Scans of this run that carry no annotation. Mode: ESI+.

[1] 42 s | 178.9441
strong (>30%): 101.001 117.060 138.899
medium (5-30%): 117.934

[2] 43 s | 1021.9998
strong (>30%): 101.016 134.996 276.847 601.788 622.752 689.679 734.106 802.718 838.291 943.568 943.982 944.462 944.994 945.961 980.016
medium (5-30%): 110.844 325.722 852.155

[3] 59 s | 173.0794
strong (>30%): 116.933 138.946 156.965
medium (5-30%): 139.955

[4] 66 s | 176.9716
strong (>30%): 101.001 101.074 116.985 121.938 138.951 139.936 148.943 156.967 160.095
medium (5-30%): 119.959 174.976

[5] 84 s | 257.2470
strong (>30%): 129.018 134.957 167.922 177.900 183.063 185.929 232.840
medium (5-30%): 132.897 236.876

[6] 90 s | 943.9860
strong (>30%): 611.799 647.717 713.779 749.823 764.852 771.605 942.035 943.994
medium (5-30%): 498.001 527.921 627.609 638.008 745.121 816.672

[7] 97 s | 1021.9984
strong (>30%): 943.979
medium (5-30%): 101.945 315.717 363.886 410.336 627.904 655.670 696.292 793.733 802.668 827.934 871.972 921.127 943.387 944.310 945.026 946.005
weak (<5%): 886.066

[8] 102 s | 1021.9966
strong (>30%): 557.918 803.134 807.738 814.557 836.015 837.541 943.867 943.972 944.019 945.018
medium (5-30%): 400.835 702.702 718.683 776.477 807.036 940.867
weak (<5%): 369.132 410.341

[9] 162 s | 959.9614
strong (>30%): 107.969 123.938 133.985 217.046 339.273 468.747 520.706 553.784 618.770 659.047 715.742 726.694 846.824 957.979
medium (5-30%): 584.835 642.743 655.929 676.731

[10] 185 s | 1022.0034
strong (>30%): 132.989 481.144 484.972 557.938 943.982
medium (5-30%): 182.074 394.814 574.743 628.094 648.772 679.982 720.698 797.073 944.879 945.032 1001.921
weak (<5%): 553.471

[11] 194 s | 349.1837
strong (>30%): 101.951 131.977 139.033 154.952 162.976 194.921 237.002 244.985 253.085 292.066 349.184
medium (5-30%): 140.998 155.046 171.031 207.076 219.053 253.108 308.992

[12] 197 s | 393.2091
strong (>30%): 393.210
medium (5-30%): 149.023 159.036 197.072 223.220 264.085 269.161 270.862 302.335 323.273 337.000
weak (<5%): 166.062

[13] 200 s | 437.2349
strong (>30%): 437.238
medium (5-30%): 129.158 174.900 275.302 280.838 289.946 309.946 333.403 371.134 396.896 403.074 433.985
weak (<5%): 283.150

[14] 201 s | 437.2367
strong (>30%): 119.022 437.237
medium (5-30%): 113.038 132.082 135.116 164.931 212.896 225.862 313.168 314.205 316.927 335.868 338.181 350.882 366.361 369.729 393.209 394.853

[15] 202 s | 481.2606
strong (>30%): 354.024 398.397 405.712 481.259
medium (5-30%): 161.126 171.013 247.841 287.768 294.082 303.814 313.923 316.839 377.121 403.966 424.920 453.120 464.259 467.321

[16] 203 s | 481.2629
strong (>30%): 481.263
medium (5-30%): 185.097 218.941 231.942 234.920 239.071 270.961 298.678 309.118 309.860 313.863 336.862 344.229 365.170 365.950 407.181 479.225
weak (<5%): 408.178

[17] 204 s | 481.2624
strong (>30%): 481.260
medium (5-30%): 115.081 226.123 236.028 245.861 249.979 252.867 257.927 267.095 313.937 332.931 339.196 343.808 345.230 359.238 361.849 370.158 374.863

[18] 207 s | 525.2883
strong (>30%): 181.036 189.956 215.088 226.997 231.921 253.063 254.061 265.974 322.897 374.820 375.819 383.428 386.125 393.853 411.864 501.979
medium (5-30%): 518.559 523.270

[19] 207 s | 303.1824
strong (>30%): 108.061 133.072 135.095 158.049 159.099 162.100 190.085 192.066 193.074 198.988 215.146 218.067 218.090 219.100 225.061 235.125 245.103 303.184

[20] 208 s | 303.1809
strong (>30%): 108.055 133.076 192.063 193.067 235.118 245.101
medium (5-30%): 120.995 136.048 146.808 147.076 149.111 159.093 162.030 162.099 163.040 184.088 190.098 207.120

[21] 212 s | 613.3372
strong (>30%): 134.996 199.067 238.173 276.900 284.899 310.957 324.015 336.971 345.897 376.882 390.142 393.865 403.830 418.781 418.830 420.179 452.715 608.206

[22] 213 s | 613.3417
strong (>30%): 107.967 163.202 169.085 216.925 259.121 300.938 324.111 332.902 337.011 347.902 357.922 370.801 449.202 451.161 464.885 480.201 487.591 556.771

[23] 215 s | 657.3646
strong (>30%): 164.913 283.888 367.020 376.796 379.719 386.884 391.152 392.140 397.277 397.463 436.007 475.081 487.542 508.856 541.798 569.329 657.364
medium (5-30%): 426.826

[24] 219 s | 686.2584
strong (>30%): 390.144 391.141
medium (5-30%): 108.864 166.142 189.063 231.070 321.154 323.019 362.860 372.124 380.933 388.342 392.144 393.138 415.958 423.838 425.154 441.109

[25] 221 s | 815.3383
strong (>30%): 356.887 382.816 384.024 390.147 391.153 448.186 451.922
medium (5-30%): 115.838 330.940 372.819 392.132 449.187 482.248 549.039 558.853 586.698 613.133 796.739

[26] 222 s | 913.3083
strong (>30%): 340.877 391.156 432.061 433.058 434.055 436.066 488.126 489.128 489.174 490.120 491.128 506.148 602.921
medium (5-30%): 217.045 377.453 675.644 753.183 791.781

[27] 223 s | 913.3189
strong (>30%): 432.019 432.067 433.063 434.056 436.079 488.122 489.123 490.120
medium (5-30%): 325.190 435.065 452.066 472.140 490.060 491.131 560.870 600.719 613.928 700.678

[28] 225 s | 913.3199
strong (>30%): 432.070 433.067 434.062 488.129 489.120 490.123
medium (5-30%): 161.010 261.095 335.103 347.906 360.960 377.902 435.063 481.742 488.968 491.103 491.149 664.711

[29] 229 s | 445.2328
strong (>30%): 100.082 133.962 156.083 217.045 219.071 229.894 232.069 233.086 261.000 263.002 276.128 284.086 288.126 302.103 303.103 359.171 359.256 426.801

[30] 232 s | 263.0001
strong (>30%): 138.984 139.066 154.061 155.070 181.077 182.083 260.996 263.002
medium (5-30%): 96.882 101.944 140.046 142.060 154.124 182.033 183.079 214.072 233.031 248.847

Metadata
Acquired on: maXis
Sample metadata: material: natural product library compound MLS000877015; method: Bruker maXis qTOF, positive ESI, C18 reversed phase LC-MS/MS; run type: standard
Data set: NIH Natural Products Library
